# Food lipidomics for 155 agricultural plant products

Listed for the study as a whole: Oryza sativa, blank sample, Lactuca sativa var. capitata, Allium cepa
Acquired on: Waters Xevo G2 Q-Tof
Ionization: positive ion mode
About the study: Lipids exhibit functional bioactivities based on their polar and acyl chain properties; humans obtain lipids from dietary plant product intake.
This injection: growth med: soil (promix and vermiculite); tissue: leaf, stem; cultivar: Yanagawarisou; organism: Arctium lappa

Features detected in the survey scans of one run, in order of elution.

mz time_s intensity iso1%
747.603 584 2.6e3 51
1046.900 584 2.0e3 -
1063.899 586 1.7e3 -
858.822 594 1.9e3 -
858.805 596 4.4e3 56
409.382 598 4.4e3 32
391.283 598 1.7e3 -
768.743 598 1.1e4 56
690.712 600 1.5e3 -
1034.923 604 2.0e3 -
910.838 605 6.1e3 -
1035.923 605 1.7e3 39
1035.940 606 1.6e3 -
911.838 606 3.8e3 -
884.839 609 1.8e3 -
391.282 611 1.5e3 -
1049.908 612 4.7e3 45
1048.904 612 6.5e3 -
1050.910 615 1.7e3 -
796.774 623 2.8e3 -
886.836 626 6.6e3 63
391.285 630 1.5e3 31
796.774 631 5.6e3 47
409.381 635 2.8e3 -
409.384 636 2.9e3 -
391.283 639 1.5e3 33
720.759 642 2.0e3 70
442.464 642 2.9e3 33
391.282 667 1.6e3 -
170.128 668 1.7e3 -
409.383 674 2.7e3 -
470.493 678 1.9e3 -
748.793 678 1.7e3 -
391.281 678 1.9e3 28
748.781 678 1.8e3 57
391.285 681 1.9e3 -
409.382 690 2.7e3 -
147.931 694 1.5e3 -
391.283 700 1.5e3 -
190.956 721 1.5e3 -
409.382 721 4.1e3 -
410.386 722 1.7e3 13
714.505 766 1.6e3 -
690.507 768 1.6e3 -
146.981 798 1.8e3 -
144.983 800 3.7e3 -
146.979 801 1.5e3 -
